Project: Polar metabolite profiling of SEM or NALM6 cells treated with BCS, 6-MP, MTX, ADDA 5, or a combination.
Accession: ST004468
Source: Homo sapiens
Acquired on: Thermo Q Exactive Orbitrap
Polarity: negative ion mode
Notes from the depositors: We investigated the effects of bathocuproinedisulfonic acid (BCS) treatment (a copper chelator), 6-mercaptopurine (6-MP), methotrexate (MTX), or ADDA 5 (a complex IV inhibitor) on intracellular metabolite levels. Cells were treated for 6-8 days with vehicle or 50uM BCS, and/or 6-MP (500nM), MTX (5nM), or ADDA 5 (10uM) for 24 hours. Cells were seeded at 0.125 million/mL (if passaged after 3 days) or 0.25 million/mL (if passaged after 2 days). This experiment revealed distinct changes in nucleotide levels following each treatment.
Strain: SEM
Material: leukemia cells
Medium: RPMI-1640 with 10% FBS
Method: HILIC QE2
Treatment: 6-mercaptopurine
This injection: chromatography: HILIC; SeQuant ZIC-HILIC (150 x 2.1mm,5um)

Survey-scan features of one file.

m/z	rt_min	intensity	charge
292.964	3.70	4.0e7	1
381.970	3.70	2.5e7	1
410.960	3.70	2.1e7	1
129.021	3.70	1.9e7	1
122.992	3.70	1.7e7	-
148.995	3.70	1.2e7	1
520.963	3.70	5.4e6	-
274.984	3.70	4.4e6	1
822.912	3.70	4.3e6	1
101.025	3.70	3.5e6	-
111.010	3.70	3.5e6	-
291.957	3.70	3.4e6	-
135.058	3.73	7.0e6	1
154.964	3.75	4.1e7	1
126.970	3.75	1.8e7	-
169.993	3.75	1.4e7	-
80.965	3.75	2.9e6	-
153.994	3.78	3.8e6	-
184.962	3.80	6.3e7	1
228.951	3.80	8.2e6	-
153.068	3.80	3.3e6	-
289.954	3.82	3.7e6	1
126.970	3.82	1.9e7	-
142.964	3.82	5.0e6	-
123.058	3.82	4.3e6	-
140.983	3.85	3.6e6	-
245.972	3.87	5.2e6	-
110.992	3.94	3.0e7	-
126.970	3.94	1.6e7	-
426.937	3.96	1.2e8	1
458.909	3.96	8.3e6	1
138.987	3.97	1.6e8	-
213.982	3.99	3.6e6	-
155.994	4.02	1.0e7	-
338.958	4.06	9.5e6	-
257.873	4.06	4.3e6	-
245.972	4.06	4.3e6	-
258.978	4.09	5.0e6	-
258.090	4.16	5.0e6	1
122.992	4.16	4.3e7	-
139.991	4.16	1.4e7	-
124.995	4.16	9.7e6	-
153.994	4.16	8.2e6	1
186.958	4.16	5.4e6	-
257.871	4.23	5.6e6	-
106.042	4.23	4.2e6	-
257.976	4.28	2.0e7	-
394.944	4.28	8.5e6	-
394.756	4.30	3.1e6	-
245.972	4.31	6.6e6	-
182.010	4.31	3.3e6	-
139.991	4.33	1.5e7	1
213.982	4.33	5.4e6	-
229.959	4.33	5.3e6	-
258.095	4.33	4.4e6	-
174.985	4.33	4.1e6	-
352.971	4.35	5.4e6	-
106.997	4.35	4.1e6	-
153.994	4.40	1.1e7	-
307.002	4.43	3.8e6	-
395.174	4.43	3.2e6	-
426.937	4.47	1.0e8	1
276.987	4.47	4.7e7	-
260.992	4.47	4.1e7	-
292.965	4.47	1.2e7	-
124.000	4.47	1.1e7	-
338.958	4.47	1.0e7	1
181.993	4.47	6.8e6	-
185.970	4.47	4.9e6	-
394.757	4.47	4.4e6	-
278.984	4.47	3.8e6	-
822.912	4.47	3.6e6	-
794.938	4.47	3.4e6	-
262.988	4.47	3.3e6	-
394.965	4.49	1.8e9	1
306.985	4.49	7.2e8	1
301.011	4.49	4.0e6	-
382.965	4.49	3.7e6	1
110.992	4.50	7.5e7	-
107.992	4.50	1.1e7	-
257.873	4.50	9.2e6	-
258.088	4.50	4.0e6	-
123.988	4.50	3.8e6	-
177.980	4.50	3.8e6	-
174.985	4.50	3.8e6	-
139.987	4.50	3.4e6	-
201.022	4.50	3.3e6	-
135.987	4.52	7.9e6	-
258.094	4.52	5.4e6	-
121.001	4.52	4.2e6	-
112.988	4.52	3.9e6	-
202.988	4.57	3.0e6	-
257.981	4.62	3.0e9	1
138.987	4.62	4.0e8	1
229.987	4.62	3.0e8	-
152.990	4.62	1.7e8	-
197.987	4.62	1.3e8	-
110.992	4.62	7.2e7	1
273.976	4.62	6.1e7	1
122.992	4.62	5.6e7	-
303.974	4.62	5.1e7	1
275.979	4.62	4.8e7	-
231.990	4.62	2.9e7	1
231.983	4.62	2.7e7	-
233.982	4.62	2.3e7	-
242.982	4.62	2.0e7	-
227.005	4.62	1.7e7	-
124.995	4.62	1.3e7	-
228.013	4.62	1.2e7	-
168.985	4.62	1.1e7	-
172.024	4.62	1.1e7	-
793.940	4.62	1.1e7	-
244.974	4.62	9.1e6	-
228.979	4.62	9.1e6	-
154.986	4.62	8.4e6	-
193.008	4.62	8.1e6	-
171.016	4.62	7.9e6	-
175.011	4.62	7.3e6	-
213.983	4.62	4.8e6	-
94.996	4.62	4.7e6	-
261.974	4.62	3.6e6	-
164.990	4.62	3.3e6	-
230.982	4.64	8.6e6	-
350.975	4.64	7.3e7	1
203.995	4.64	8.0e6	-
204.979	4.64	7.6e6	-
277.975	4.64	4.7e6	-
134.008	4.64	4.2e6	-
174.003	4.64	3.6e6	-
277.944	4.66	4.2e6	-
257.963	4.67	7.8e6	-
153.998	4.69	4.0e8	1
394.987	4.69	6.4e6	-
395.000	4.69	4.6e6	-
394.992	4.71	1.1e7	-
308.990	4.71	8.9e6	-
309.984	4.71	7.8e6	-
395.177	4.71	3.9e6	-
790.941	4.72	1.6e8	1
110.992	4.72	7.4e7	-
230.990	4.72	3.5e7	-
261.981	4.72	2.5e7	-
199.010	4.72	2.2e7	-
245.982	4.72	1.8e7	-
258.978	4.72	1.7e7	-
140.983	4.72	1.6e7	-
196.980	4.72	1.4e7	-
216.979	4.72	1.2e7	-
198.991	4.72	1.1e7	-
199.983	4.72	6.5e6	-
256.974	4.72	5.1e6	-
226.009	4.72	4.9e6	-
258.004	4.72	4.5e6	-
123.996	4.72	4.1e6	-
153.994	4.74	8.5e6	-
352.971	4.74	6.7e6	-
215.995	4.74	6.0e6	-
106.042	4.74	5.7e6	-
245.972	4.78	7.9e6	-
277.943	4.78	3.9e6	-
306.971	4.78	3.2e6	-
625.951	4.78	3.0e6	-
138.003	4.79	8.5e6	-
182.010	4.79	3.4e6	-
205.987	4.81	2.6e7	1
213.992	4.81	2.5e7	1
212.985	4.81	7.9e6	-
276.987	4.83	4.3e7	-
232.974	4.83	2.9e7	-
275.972	4.83	6.0e6	-
257.967	4.84	2.3e7	-
139.991	4.84	1.9e7	-
258.092	4.84	1.1e7	-
257.868	4.84	5.2e6	-
258.007	4.84	3.5e6	-
153.994	4.86	9.1e6	-
350.975	4.88	5.7e7	1
258.978	4.91	2.0e7	-
257.993	4.91	1.5e7	-
106.042	4.91	6.5e6	-
394.965	4.93	1.7e9	-
307.989	4.93	8.9e7	1
276.988	4.93	3.4e7	-
426.937	4.93	2.1e7	1
257.874	4.93	6.4e6	-
301.011	4.93	3.8e6	-
395.175	4.95	4.1e6	-
245.982	4.96	1.6e7	-
106.997	4.96	5.1e6	-
350.975	4.98	7.1e7	-
153.994	4.98	8.3e6	-
196.980	5.00	1.4e7	-
94.996	5.00	3.7e6	-
258.087	5.00	2.9e6	-
351.979	5.03	9.7e6	-
174.985	5.03	8.3e6	-
309.984	5.03	7.2e6	1
352.971	5.03	6.3e6	1
106.042	5.03	5.3e6	-
261.996	5.03	5.0e6	-
